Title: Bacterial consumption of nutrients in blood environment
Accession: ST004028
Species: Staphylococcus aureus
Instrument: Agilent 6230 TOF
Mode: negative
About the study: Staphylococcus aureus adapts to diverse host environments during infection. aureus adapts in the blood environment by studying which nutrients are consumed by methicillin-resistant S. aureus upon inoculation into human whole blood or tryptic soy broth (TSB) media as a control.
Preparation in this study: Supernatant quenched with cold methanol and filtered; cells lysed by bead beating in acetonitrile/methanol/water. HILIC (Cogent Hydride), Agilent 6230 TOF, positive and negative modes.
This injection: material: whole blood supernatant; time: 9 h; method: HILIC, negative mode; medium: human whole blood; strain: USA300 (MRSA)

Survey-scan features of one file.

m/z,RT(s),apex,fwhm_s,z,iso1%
630.141,69,2.7e4,3,-,-
71.013,69,2.7e4,7,-,-
432.984,69,1.4e4,5,-,-
158.077,70,1.7e4,7,-,-
250.975,70,1.4e4,5,-,-
272.946,71,3.3e4,7,-,-
270.952,71,3.0e4,6,-,-
133.950,71,2.8e4,25,-,-
410.218,71,2.8e4,5,-,-
257.943,71,2.3e4,7,-,-
198.807,71,2.3e4,5,-,-
251.862,71,2.2e4,5,-,-
424.161,71,2.0e4,4,-,-
196.809,71,1.7e4,4,-,-
213.887,71,1.2e4,4,-,-
438.116,71,1.1e4,12,-,-
144.061,71,1.0e4,4,-,-
142.047,71,1.0e4,5,-,-
389.203,71,7.7e3,5,-,-
365.208,72,2.4e4,9,-,-
171.021,72,2.3e4,4,-,-
257.817,72,2.2e4,6,-,-
249.865,72,2.1e4,5,-,-
259.813,72,1.3e4,6,-,-
225.888,72,1.2e4,6,-,-
367.207,72,1.1e4,9,-,-
199.968,73,3.2e4,10,-,-
390.177,73,3.0e4,6,-,-
339.069,73,2.2e4,9,-,-
152.016,73,1.9e4,15,-,-
959.979,73,1.8e4,47,-,-
221.094,73,1.5e4,7,-,-
255.822,73,1.4e4,5,-,-
352.084,73,1.4e4,7,-,-
383.087,73,1.2e4,6,-,-
374.117,73,8.9e3,5,-,-
219.026,74,3.1e4,5,-,-
130.955,74,2.7e4,24,-,-
225.059,74,2.3e4,4,-,-
369.079,74,2.2e4,13,-,-
327.077,74,2.2e4,6,-,-
373.109,74,1.5e4,5,-,-
170.043,74,1.3e4,6,-,-
206.053,74,1.3e4,10,-,-
280.071,74,1.2e4,6,-,-
385.060,74,1.0e4,10,-,-
158.040,74,8.5e3,6,-,-
338.102,74,7.9e3,6,-,-
178.045,75,3.3e4,7,-,-
302.020,75,2.7e4,7,-,-
248.063,75,2.7e4,7,-,-
313.164,75,2.7e4,8,-,-
237.986,75,2.6e4,6,-,-
258.019,75,2.2e4,5,-,-
362.070,75,2.2e4,6,-,-
497.295,75,2.0e4,8,-,-
241.114,75,1.8e4,7,-,-
317.112,75,1.7e4,8,-,-
274.067,75,1.6e4,11,-,-
496.303,75,1.6e4,18,-,-
266.075,75,1.5e4,4,-,-
264.071,75,1.4e4,8,-,-
515.230,75,1.3e4,4,-,-
516.215,75,1.1e4,4,-,-
420.127,75,1.0e4,5,-,-
733.287,75,9.4e3,8,-,-
122.983,75,9.2e3,10,-,-
284.060,75,9.0e3,10,-,-
292.069,75,8.2e3,9,-,-
519.188,75,8.0e3,6,-,-
383.218,76,3.0e4,5,-,-
145.922,76,2.5e4,7,-,-
501.216,76,2.4e4,4,-,-
275.079,76,2.1e4,7,-,-
627.298,76,1.9e4,4,-,-
115.919,76,1.7e4,7,-,-
272.068,76,1.7e4,7,-,-
356.150,76,1.7e4,6,-,-
1065.932,76,1.3e4,5,-,-
444.175,76,1.2e4,10,-,-
142.928,76,1.0e4,6,-,-
471.165,76,8.9e3,11,-,-
146.922,76,8.7e3,4,-,-
505.191,76,8.4e3,7,-,-
419.126,76,7.8e3,8,-,-
503.201,77,2.1e4,8,-,-
389.064,77,1.8e4,4,-,-
447.194,77,1.6e4,9,-,-
112.030,77,1.1e4,6,-,-
539.215,77,1.0e4,5,-,-
540.098,77,1.0e4,4,-,-
459.206,78,3.0e4,5,-,-
421.006,78,2.1e4,5,-,-
619.036,78,2.0e4,4,-,-
238.081,78,1.9e4,9,-,-
461.203,78,1.9e4,9,-,-
194.041,78,1.8e4,8,-,-
475.207,78,1.6e4,10,-,-
445.186,78,1.5e4,4,-,-
649.262,78,1.2e4,4,-,-
525.185,78,9.8e3,12,-,-
413.980,78,9.8e3,7,-,-
342.047,79,2.7e4,6,-,-
208.070,79,2.3e4,4,-,-
630.144,79,1.9e4,4,-,-
130.993,79,1.4e4,24,-,-
249.964,79,1.1e4,19,-,-
646.259,80,2.9e4,14,1,39
498.288,80,2.9e4,9,-,-
243.968,80,2.7e4,4,-,-
234.049,80,2.7e4,11,-,-
232.051,80,2.5e4,10,-,-
246.060,80,2.4e4,10,-,-
362.068,80,1.8e4,13,-,-
158.993,80,1.2e4,6,-,-
225.888,80,1.1e4,6,-,-
533.208,80,7.0e3,6,-,-
390.174,81,3.1e4,4,-,-
116.033,81,1.7e4,13,-,-
322.088,81,1.2e4,12,-,-
204.043,81,1.1e4,7,-,-
452.133,81,9.9e3,11,-,-
134.047,81,7.1e3,6,-,-
321.062,82,3.1e4,8,-,-
75.008,82,2.7e4,7,-,-
132.029,82,2.7e4,7,-,-
309.048,82,2.4e4,6,-,-
238.982,82,2.3e4,6,-,-
517.216,82,2.1e4,10,1,51
209.959,82,2.1e4,10,-,-
276.094,82,2.1e4,12,-,-
306.078,82,2.0e4,6,-,-
207.960,82,1.9e4,10,-,-
375.135,82,1.9e4,8,-,-
226.786,82,1.8e4,6,-,-
427.174,82,1.8e4,4,-,-
420.134,82,1.8e4,4,-,-
282.079,82,1.7e4,4,-,-
539.274,82,1.7e4,4,-,-
324.081,82,1.7e4,15,-,-
424.153,82,1.5e4,8,-,-
352.089,82,1.5e4,12,-,-
212.014,82,1.5e4,10,-,-
368.081,82,1.4e4,11,-,-
567.300,82,1.4e4,8,-,-
305.060,82,1.3e4,6,-,-
467.155,82,1.2e4,6,-,-
465.160,82,1.1e4,10,-,-
340.080,82,1.1e4,8,-,-
310.081,82,9.9e3,4,-,-
521.197,82,8.8e3,9,-,-
209.807,83,3.1e4,7,-,-
198.806,83,2.9e4,6,-,-
290.094,83,2.8e4,4,-,-
289.014,83,2.3e4,5,-,-
327.073,83,2.3e4,8,-,-
196.809,83,2.2e4,6,-,-
297.063,83,2.1e4,5,-,-
324.087,83,1.9e4,6,-,-
211.803,83,1.6e4,7,-,-
182.835,83,1.5e4,7,-,-
200.803,83,1.4e4,5,-,-
157.862,83,1.4e4,11,-,-
175.838,83,1.4e4,4,-,-
448.169,83,1.0e4,4,-,-
331.049,84,2.9e4,10,-,-
388.117,84,2.7e4,7,-,-
164.834,84,2.7e4,7,-,-
207.810,84,2.3e4,7,-,-
371.084,84,2.1e4,10,-,-
256.071,84,2.0e4,6,-,-
244.058,84,1.8e4,7,-,-
229.110,84,1.8e4,4,-,-
203.797,84,1.4e4,5,-,-
497.299,84,1.4e4,4,-,-
72.991,84,1.1e4,21,-,-
96.921,84,9.8e3,6,-,-
108.901,84,9.1e3,6,-,-
110.898,84,7.8e3,5,-,-
138.860,85,2.9e4,9,-,-
333.067,85,2.9e4,5,-,-
154.924,85,2.4e4,5,-,-
343.063,85,2.3e4,7,-,-
62.986,85,2.1e4,20,-,-
84.975,85,1.9e4,24,-,-
116.957,85,9.7e3,4,-,-
1053.874,86,2.2e4,15,-,-
214.781,87,2.6e4,4,-,-
236.828,87,2.1e4,11,-,-
358.048,89,3.2e4,11,-,-
583.266,89,2.6e4,6,-,-
555.238,89,2.6e4,9,-,-
357.035,89,2.5e4,4,-,-
255.070,89,2.5e4,3,-,-
455.013,89,2.4e4,4,-,-
366.103,89,2.3e4,5,-,-
369.067,89,2.1e4,6,-,-
412.096,89,2.0e4,4,-,-
286.983,89,1.8e4,8,-,-
357.095,89,1.6e4,4,-,-
188.009,89,1.4e4,10,-,-
294.030,89,1.0e4,5,-,-
498.140,89,1.0e4,4,-,-
405.102,89,9.3e3,9,-,-
640.325,90,3.2e4,5,-,-
601.054,90,2.9e4,5,-,-
552.985,90,2.8e4,5,-,-
654.340,90,2.5e4,5,-,-
721.012,90,2.3e4,5,-,-
199.067,90,2.3e4,7,-,-
237.045,90,2.2e4,9,-,-
642.296,90,1.5e4,5,-,-
610.312,90,1.5e4,4,-,-
259.019,90,1.5e4,9,-,-
668.349,90,1.4e4,4,-,-
351.069,90,1.3e4,6,-,-
463.192,90,1.2e4,7,-,-
316.057,90,1.2e4,6,-,-
656.311,90,1.1e4,4,-,-
376.063,90,1.1e4,5,-,-
496.181,90,1.1e4,4,-,-
682.335,90,9.8e3,9,-,-
285.053,90,9.1e3,4,-,-
497.289,90,8.7e3,13,-,-
152.010,90,8.3e3,4,-,-
262.062,90,8.1e3,7,-,-
525.259,91,3.3e4,4,1,38
199.968,91,2.8e4,7,-,-
475.218,91,2.7e4,7,-,-
367.997,91,2.6e4,5,-,-
539.273,91,2.3e4,9,-,-
1056.921,91,2.1e4,8,-,-
497.229,91,1.7e4,4,-,-
375.041,91,1.6e4,6,-,-
387.073,91,1.5e4,4,-,-
303.995,91,1.4e4,8,-,-
382.096,91,1.3e4,10,-,-
626.311,91,1.3e4,5,-,-
770.922,91,1.3e4,5,-,-
300.041,91,1.3e4,6,-,-
504.181,91,1.2e4,4,-,-
748.942,91,1.2e4,4,-,-
272.023,91,1.0e4,4,-,-
611.212,91,9.1e3,4,-,-
587.268,91,8.7e3,4,-,-
374.062,91,8.0e3,4,-,-
498.909,91,7.8e3,4,-,-
700.868,92,2.6e4,6,-,-
549.234,92,2.4e4,10,-,-
378.074,92,2.3e4,5,-,-
373.077,92,2.2e4,5,-,-
433.183,92,2.1e4,9,-,-
188.996,92,1.8e4,8,-,-
365.062,92,1.6e4,8,-,-
522.220,92,1.6e4,7,-,-
567.297,92,1.5e4,5,-,-
458.219,92,1.3e4,8,-,-
462.217,92,1.1e4,16,-,-
602.892,92,1.1e4,5,-,-
232.041,92,1.1e4,7,-,-
299.147,92,1.1e4,8,-,-
652.358,92,9.9e3,6,-,-
242.015,93,3.3e4,7,-,-
498.286,93,2.6e4,9,-,-
798.845,93,2.2e4,6,-,-
213.004,93,2.0e4,7,-,-
170.990,93,2.0e4,11,-,-
547.219,93,1.9e4,10,-,-
596.884,93,1.7e4,6,-,-
241.002,93,1.7e4,9,-,-
308.015,93,1.4e4,28,-,-
694.861,93,1.1e4,9,-,-
200.982,93,8.8e3,8,-,-
244.022,94,3.1e4,8,-,-
468.139,94,2.9e4,7,-,-
284.988,94,2.8e4,6,-,-
437.073,94,2.2e4,5,-,-
330.809,94,2.2e4,7,-,-
197.009,94,2.1e4,6,-,-
328.812,94,1.8e4,5,-,-
182.997,94,1.8e4,22,-,-
334.068,94,1.6e4,5,-,-
308.994,94,1.4e4,5,-,-
220.957,94,1.2e4,7,-,-
458.979,94,9.0e3,8,-,-
356.130,94,8.5e3,7,-,-
122.975,94,8.0e3,7,-,-
363.120,95,3.3e4,5,-,-
110.977,95,2.7e4,27,-,-
488.878,95,2.7e4,8,-,-
597.181,95,2.6e4,7,-,-
224.022,95,2.4e4,9,-,-
243.015,95,2.4e4,6,-,-
268.990,95,2.0e4,8,-,-
332.807,95,1.5e4,5,-,-
744.766,95,1.5e4,6,-,-
428.856,95,1.5e4,7,-,-
393.106,95,1.4e4,5,-,-
624.804,95,1.4e4,5,-,-
212.008,95,1.2e4,5,-,-
345.978,95,1.2e4,6,-,-
392.901,95,9.5e3,6,-,-
233.948,96,2.9e4,8,-,-
526.832,96,2.6e4,8,-,-
327.058,96,2.4e4,12,-,-
425.041,96,1.9e4,5,-,-
525.161,96,1.6e4,6,-,-
646.790,96,1.5e4,7,-,-
479.021,96,1.2e4,5,-,-
216.927,96,1.2e4,7,-,-
848.754,96,1.1e4,6,-,-
750.775,96,9.9e3,6,-,-
842.741,96,9.4e3,4,-,-
750.354,96,8.6e3,10,-,-
434.863,96,8.5e3,5,-,-
946.729,96,7.2e3,4,-,-
231.004,96,6.4e3,5,-,-
1017.971,97,3.1e4,13,1,23
423.058,97,2.9e4,5,-,-
263.072,97,2.3e4,6,-,-
532.839,97,2.3e4,8,-,-
158.950,97,1.7e4,24,-,-
486.098,97,1.5e4,7,-,-
283.034,97,1.5e4,13,-,-
435.162,97,9.5e3,13,-,-
763.365,97,7.6e3,6,-,-
178.887,97,7.2e3,7,-,-
221.029,97,6.8e3,7,-,-
322.008,98,2.5e4,9,-,-
293.927,98,1.5e4,8,-,-
508.114,98,1.5e4,7,-,-
391.152,98,1.3e4,8,-,-
1115.950,98,1.3e4,8,-,-
987.043,98,1.1e4,5,-,-
414.872,98,9.6e3,6,-,-
503.197,99,2.3e4,6,-,-
867.087,99,2.0e4,6,-,-
671.135,99,1.7e4,6,-,-
536.221,99,1.3e4,8,-,-
572.990,99,1.0e4,5,-,-
531.225,99,8.4e3,11,-,-
126.990,100,1.4e4,8,-,-
1045.990,100,1.3e4,14,-,-
354.050,100,1.2e4,6,-,-
387.063,100,1.1e4,7,-,-
343.045,100,8.8e3,8,-,-
79.957,100,8.3e3,13,-,-
1015.987,100,7.2e3,5,-,-
1057.897,101,3.0e4,19,1,36
1065.925,101,2.5e4,5,-,-
255.068,101,1.9e4,11,-,-
619.285,101,1.5e4,8,-,-
360.045,101,1.3e4,5,-,-
595.278,101,1.1e4,11,-,-
620.265,101,9.8e3,4,-,-
839.163,101,9.6e3,4,-,-
402.997,102,2.3e4,10,-,-
442.089,102,2.2e4,11,-,-
719.205,102,2.2e4,6,-,-
597.288,102,1.9e4,12,-,-
624.325,102,1.7e4,8,-,-
142.927,102,1.7e4,7,-,-
571.129,102,1.6e4,13,-,-
544.264,102,1.4e4,18,-,-
707.302,102,1.2e4,11,-,-
216.032,102,1.2e4,12,-,-
212.017,102,1.1e4,4,-,-
712.301,102,1.0e4,5,-,-
638.339,102,9.5e3,24,-,-
389.066,102,8.4e3,12,-,-
484.100,103,2.6e4,9,-,-
348.950,103,2.2e4,26,-,-
454.194,103,1.7e4,11,-,-
713.159,103,1.1e4,5,-,-
891.386,103,9.9e3,6,-,-
531.003,103,9.7e3,5,-,-
779.389,103,8.7e3,5,-,-
300.043,103,7.6e3,5,-,-
541.244,104,2.5e4,7,1,36
412.119,104,2.4e4,9,-,-
383.094,104,1.8e4,9,-,-
158.987,104,1.5e4,30,-,-
765.371,104,1.4e4,27,-,-
455.112,104,1.4e4,13,-,-
281.019,104,1.2e4,12,-,-
213.008,104,1.2e4,8,-,-
494.094,104,1.2e4,12,-,-
502.908,104,1.0e4,6,-,-
602.250,104,9.7e3,16,-,-
312.952,104,8.8e3,7,-,-
751.355,104,7.7e3,6,-,-
388.064,105,3.3e4,15,-,-
347.082,105,3.1e4,8,-,-
317.062,105,2.8e4,4,-,-
274.918,105,2.4e4,9,-,-
354.886,105,2.3e4,10,-,-
111.004,105,2.1e4,21,-,-
174.947,105,2.1e4,9,-,-
275.025,105,1.9e4,10,-,-
378.855,105,1.9e4,9,-,-
